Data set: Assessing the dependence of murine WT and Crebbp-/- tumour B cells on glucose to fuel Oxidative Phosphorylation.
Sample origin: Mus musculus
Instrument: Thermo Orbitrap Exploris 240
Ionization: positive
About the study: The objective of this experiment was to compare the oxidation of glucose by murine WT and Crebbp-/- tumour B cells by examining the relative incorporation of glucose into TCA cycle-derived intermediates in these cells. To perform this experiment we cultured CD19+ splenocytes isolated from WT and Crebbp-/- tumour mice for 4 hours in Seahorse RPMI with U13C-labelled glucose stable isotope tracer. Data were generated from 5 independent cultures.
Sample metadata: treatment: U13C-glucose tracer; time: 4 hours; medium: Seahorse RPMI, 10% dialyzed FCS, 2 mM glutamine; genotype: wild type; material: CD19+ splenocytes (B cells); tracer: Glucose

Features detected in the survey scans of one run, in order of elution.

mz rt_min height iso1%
90.055 7.52 8.7e5 5
93.065 7.52 8.1e5 -
148.004 7.52 4.6e5 -
230.096 7.52 4.6e5 -
343.164 7.52 2.7e5 18
609.122 7.52 2.2e5 -
212.107 7.52 1.5e5 -
546.614 7.52 8.9e4 -
566.085 7.52 8.5e4 -
273.019 7.52 8.2e4 -
481.098 7.52 5.7e4 -
523.036 7.52 4.6e4 -
133.074 7.54 2.3e5 -
280.092 7.54 1.9e5 -
420.015 7.54 1.3e5 -
714.665 7.54 8.5e4 -
475.067 7.54 6.4e4 -
313.047 7.54 6.1e4 -
245.107 7.54 5.8e4 -
350.052 7.54 5.7e4 -
286.238 7.54 5.5e4 -
686.201 7.54 5.0e4 -
484.107 7.55 6.7e5 12
441.184 7.55 9.0e4 -
500.071 7.55 7.3e4 -
209.073 7.55 5.9e4 -
240.171 7.55 5.7e4 -
114.066 7.55 5.4e4 -
246.022 7.55 5.3e4 -
194.085 7.57 9.7e5 -
359.092 7.57 1.9e5 -
295.000 7.57 9.9e4 -
524.135 7.57 9.4e4 -
193.095 7.58 1.5e5 -
527.143 7.58 1.1e5 -
110.071 7.58 1.0e5 -
695.195 7.58 9.8e4 -
432.590 7.58 8.0e4 -
464.636 7.58 7.6e4 -
420.161 7.58 5.6e4 -
308.197 7.58 4.5e4 -
570.180 7.60 4.3e5 21
506.089 7.60 1.3e5 -
175.108 7.60 4.8e4 -
169.986 7.62 2.7e5 -
129.066 7.62 2.1e5 -
216.066 7.62 1.2e5 -
592.162 7.62 9.0e4 -
147.076 7.63 2.3e5 -
192.138 7.63 2.2e5 -
170.058 7.63 8.2e4 -
198.160 7.63 5.5e4 -
198.120 7.63 5.0e4 -
381.074 7.65 1.7e5 -
252.049 7.65 6.7e4 -
447.691 7.65 6.6e4 -
406.223 7.65 5.9e4 -
405.200 7.66 3.3e5 28
212.109 7.66 6.4e4 -
340.123 7.66 6.4e4 -
507.672 7.66 6.4e4 -
572.176 7.66 5.3e4 -
175.133 7.66 5.1e4 -
263.146 7.66 4.4e4 -
106.086 7.68 2.0e5 -
256.059 7.68 8.7e4 -
112.076 7.68 5.4e4 -
206.139 7.68 5.1e4 -
413.119 7.68 4.7e4 -
421.174 7.68 4.4e4 -
110.027 7.70 2.6e5 -
290.035 7.70 1.1e5 -
128.954 7.70 5.9e4 -
212.139 7.70 5.7e4 -
217.130 7.71 5.5e5 12
212.090 7.71 4.1e5 -
447.161 7.71 2.1e5 22
212.033 7.71 7.8e4 -
616.288 7.71 6.6e4 -
321.115 7.71 5.4e4 -
512.235 7.71 5.1e4 -
157.080 7.73 8.1e4 -
275.091 7.73 6.8e4 -
445.666 7.73 6.7e4 -
164.143 7.74 3.7e5 -
191.040 7.74 2.5e5 -
291.069 7.74 1.1e5 -
166.975 7.74 6.8e4 -
235.077 7.74 5.9e4 -
469.705 7.74 5.1e4 -
551.211 7.74 4.7e4 -
339.621 7.76 2.7e5 -
147.072 7.76 1.4e5 -
189.123 7.76 1.4e5 -
657.257 7.76 9.3e4 -
511.733 7.76 8.8e4 -
103.087 7.77 3.1e5 -
98.071 7.77 2.4e5 -
85.076 7.77 2.2e5 -
380.134 7.77 7.6e4 -
